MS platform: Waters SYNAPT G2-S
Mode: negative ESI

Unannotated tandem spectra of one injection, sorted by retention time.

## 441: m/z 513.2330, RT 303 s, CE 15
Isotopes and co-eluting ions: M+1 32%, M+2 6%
            Ion m/z  Relative intensity
           113.0236                  15
           139.0767                  11
           150.0677                  30
           157.0860                  40
           163.0759                  13
           164.0859                  36
           165.0903                   6
           174.9573                   8
           175.0259                   8
           179.1063                  35
           180.1099                   6
           319.1893                   7
           336.1946                  29
           336.2018                   9
           337.2002                 100
           338.2057                  19
           513.2299                  85
           513.2393                  30

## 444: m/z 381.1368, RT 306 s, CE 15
            Ion m/z  Relative intensity
           117.0362                  15
           172.9946                  19
           175.0824                  42
           191.0312                  17
           192.1167                  14
           205.8622                  13
           207.0990                  16
           223.8745                  17
           247.0315                  20
           249.0741                  14
           259.0880                  19
           271.7343                  26
           272.0334                  15
           288.0374                  14
           307.0906                  19
           315.1847                  17
           336.1459                  26
           381.1381                 100

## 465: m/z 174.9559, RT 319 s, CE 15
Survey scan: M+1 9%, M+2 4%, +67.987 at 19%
            Ion m/z  Relative intensity
            72.7097                  49
            86.9758                  49
           158.0407                  79
           164.0105                 100

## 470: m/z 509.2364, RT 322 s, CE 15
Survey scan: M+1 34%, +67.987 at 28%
            Ion m/z  Relative intensity
           113.0222                   8
           209.9658                   4
           333.2066                 100
           334.2058                  16
           334.2123                  20
           479.2264                   3
           509.2378                   8

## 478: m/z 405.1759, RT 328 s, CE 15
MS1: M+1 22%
            Ion m/z  Relative intensity
            95.0139                  63
            96.9622                  82
           129.0907                  86
           130.9653                  55
           152.0076                  73
           156.8904                  47
           167.1079                  69
           203.1272                  49
           203.1428                  51
           203.9038                  57
           229.1028                  45
           229.1458                  45
           233.1555                 100
           254.9183                  84
           290.0292                  59
           299.1412                  45
           321.7423                  59
           362.1910                  76

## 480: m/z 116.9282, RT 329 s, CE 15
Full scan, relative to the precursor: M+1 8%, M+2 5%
            Ion m/z  Relative intensity
            99.9252                 100

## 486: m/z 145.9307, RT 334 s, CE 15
            Ion m/z  Relative intensity
            70.7920                 100

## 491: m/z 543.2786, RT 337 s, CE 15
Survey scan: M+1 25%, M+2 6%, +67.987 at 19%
            Ion m/z  Relative intensity
           113.0240                   2
           149.0602                   1
           425.2564                   1
           461.1394                   1
           483.2558                   1
           525.2592                   1
           526.2756                   1
           543.2783                 100

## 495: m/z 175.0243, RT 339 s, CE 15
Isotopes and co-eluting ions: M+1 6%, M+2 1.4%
            Ion m/z  Relative intensity
           146.9573                 100

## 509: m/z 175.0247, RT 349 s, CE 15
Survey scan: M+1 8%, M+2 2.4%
            Ion m/z  Relative intensity
            86.9769                 100
            94.0303                  75
           130.9671                  77
           132.8398                 100

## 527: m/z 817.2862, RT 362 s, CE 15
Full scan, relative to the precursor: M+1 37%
            Ion m/z  Relative intensity
            85.0289                  39
           274.0781                  64
           291.2060                  46
           409.1535                  71
           419.0824                  44
           420.2297                  38
           432.2237                  46
           451.1535                  48
           462.1415                  37
           466.7606                  62
           501.9604                  39
           542.2654                 100
           553.9803                  42
           596.2124                  48
           637.1282                  47
           686.2217                  39
           734.9961                  40
           796.6917                  53

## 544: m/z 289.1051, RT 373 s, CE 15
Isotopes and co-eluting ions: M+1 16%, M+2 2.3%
            Ion m/z  Relative intensity
           177.1290                 100
           178.1306                  19
           187.0390                   7
           231.1058                   8
           245.1180                   7
           246.0530                   3
           289.1030                   5

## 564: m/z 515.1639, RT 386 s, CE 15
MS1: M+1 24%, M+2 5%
            Ion m/z  Relative intensity
           116.0052                  30
           144.0873                  32
           148.0407                  29
           155.0728                  25
           189.0924                  26
           211.0713                 100
           213.0916                  38
           246.0748                  30
           257.0804                  41
           286.1230                  27
           290.0218                  28
           292.0381                  29
           342.2319                  31
           351.0591                  43
           395.1823                  26
           406.1254                  35
           481.2421                  96
           515.1562                  31

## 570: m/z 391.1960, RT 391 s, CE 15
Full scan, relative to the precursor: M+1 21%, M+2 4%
            Ion m/z  Relative intensity
            71.0122                   5
            85.0287                   8
            87.0106                   6
            96.9588                   6
           113.0241                  33
           149.0968                 100
           150.0983                   5
           169.1605                   7
           215.1651                  14
           215.1707                   7
           248.0747                   5
           257.1487                   4
           257.1804                   4
           285.1853                  10
           325.1272                  45
           347.1819                   8
           367.1220                   6
           391.1957                  14

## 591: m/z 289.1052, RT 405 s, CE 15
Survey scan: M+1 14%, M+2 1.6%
            Ion m/z  Relative intensity
            52.0240                   4
           120.0580                   4
           124.0070                   4
           143.0856                  16
           144.0895                   6
           145.0925                   3
           159.1176                 100
           160.1207                  22
           184.0817                   5
           205.1045                   6
           233.0252                   3
           243.0991                   3
           262.0807                   5
           264.0762                   4

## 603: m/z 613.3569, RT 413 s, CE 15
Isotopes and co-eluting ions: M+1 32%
            Ion m/z  Relative intensity
            85.0300                   1
           113.0247                   1
           407.2802                   1
           495.3307                   1
           595.3475                   1
           613.3571                 100

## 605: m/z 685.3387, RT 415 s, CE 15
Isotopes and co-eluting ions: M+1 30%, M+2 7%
            Ion m/z  Relative intensity
            75.0080                   7
           100.9253                   4
           101.0266                   4
           113.0227                   4
           116.9292                   5
           171.9448                   4
           276.1480                   4
           279.1948                   4
           331.1768                  84
           332.1807                  13
           333.8618                   4
           352.2104                   4
           354.1321                   5
           399.1639                   4
           582.9353                   4
           616.3538                   6
           616.3715                   4
           685.3402                 100

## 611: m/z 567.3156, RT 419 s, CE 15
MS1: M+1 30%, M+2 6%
            Ion m/z  Relative intensity
           103.0030                  14
           117.0182                  30
           125.0614                  17
           197.0817                  21
           277.1451                  19
           344.1825                  14
           390.2765                  14
           391.2908                  31
           411.3615                  21
           425.1921                  14
           455.4163                  31
           487.3178                  21
           498.2724                  16
           499.8169                  25
           500.2955                  18
           511.2977                  22
           512.2929                  15
           567.3140                 100

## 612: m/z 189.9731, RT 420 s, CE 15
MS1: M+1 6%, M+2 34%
            Ion m/z  Relative intensity
            78.0285                  58
            85.0305                 100
           126.9942                  36
           128.0125                  36
           189.9766                  94

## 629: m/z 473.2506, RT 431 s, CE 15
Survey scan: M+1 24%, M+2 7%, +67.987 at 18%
            Ion m/z  Relative intensity
            96.9601                  43
            98.9557                   8
           224.0620                   9
           261.1472                   9
           274.0240                   8
           290.9954                  15
           323.2347                  10
           344.9458                   8
           361.2708                  12
           379.1963                   9
           405.2549                  16
           405.2660                  84
           406.2763                  12
           427.2441                  15
           427.2533                   9
           428.2526                  12
           441.1870                  12
           473.2464                 100

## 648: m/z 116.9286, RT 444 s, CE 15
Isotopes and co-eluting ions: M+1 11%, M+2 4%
            Ion m/z  Relative intensity
            99.9261                  95
           100.9229                  11
           100.9275                  15
           101.9285                  11
           116.9282                 100

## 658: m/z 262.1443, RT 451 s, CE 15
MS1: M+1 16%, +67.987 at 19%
            Ion m/z  Relative intensity
            99.9271                  46
           147.0413                  44
           151.1119                  38
           169.9898                  41
           173.8714                  49
           176.8631                  72
           187.1107                  46
           191.1411                  44
           202.0631                  51
           207.8615                 100
           230.7764                  64
           244.8298                  64
           244.8758                  62

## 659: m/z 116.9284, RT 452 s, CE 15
            Ion m/z  Relative intensity
            71.6174                  17
            99.9258                 100
           100.1603                  29
           100.9259                  28
           106.5674                  29
           116.9297                  23

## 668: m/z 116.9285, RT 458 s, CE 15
            Ion m/z  Relative intensity
            79.0641                  14
            96.8826                   8
            99.9258                 100
           100.9341                  12
           105.0675                   6
           109.8672                  14
           112.8943                   8
           116.9276                  76

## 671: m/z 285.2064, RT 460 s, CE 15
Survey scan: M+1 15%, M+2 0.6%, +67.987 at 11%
            Ion m/z  Relative intensity
            78.9574                  13
            96.9613                 100
           124.0161                  31
           133.9139                  28
           143.0508                  52
           149.9034                  10
           149.9086                  37
           200.8488                  34
           210.1913                  41
           215.0336                  20
           269.0867                  47
           271.1226                  22
           272.0937                  19
           273.0583                  18
           285.2050                  25

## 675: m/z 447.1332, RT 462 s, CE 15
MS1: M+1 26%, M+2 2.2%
            Ion m/z  Relative intensity
            60.9649                   4
           100.9341                   7
           113.0264                   9
           133.0139                   4
           177.1295                   5
           223.0972                   5
           235.1712                   6
           257.9913                   9
           271.2255                   7
           289.2183                   6
           354.1621                   4
           363.1580                   8
           380.1905                   7
           381.8842                   4
           390.9031                   6
           396.1985                   5
           398.2331                   5
           447.1345                 100

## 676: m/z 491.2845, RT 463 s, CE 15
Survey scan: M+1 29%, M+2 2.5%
            Ion m/z  Relative intensity
           127.0022                   8
           137.0214                   7
           150.1042                  10
           173.0912                  13
           215.1271                   9
           245.1161                 100
           246.1203                  11
           256.0635                   9
           289.1003                  20
           289.1069                  26
           290.1039                   7
           295.0990                   7
           315.1267                   7
           316.2617                   7
           357.0909                  31
           400.9987                  19
           413.3153                  10
           447.1595                   7

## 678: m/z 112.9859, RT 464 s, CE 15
            Ion m/z  Relative intensity
            97.9315                  50
            99.9223                  35
            99.9259                 100

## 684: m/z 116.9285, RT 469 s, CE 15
            Ion m/z  Relative intensity
            99.9248                 100
            99.9773                  13
           100.9257                  15
           101.9215                  11
           116.9318                  22

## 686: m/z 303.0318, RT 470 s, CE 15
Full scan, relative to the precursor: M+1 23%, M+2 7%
            Ion m/z  Relative intensity
            84.9395                  13
            99.9262                  11
           100.9333                   6
           116.9284                 100
           117.9293                   9
           118.9290                   6
           131.0655                   6
           163.0287                   6
           172.0266                   8
           173.0968                  20
           195.9376                   6
           241.0311                  29
           242.0334                   9
           243.0341                   5
           252.0456                   5
           276.9517                   5
           303.0285                   7
           303.0340                   7
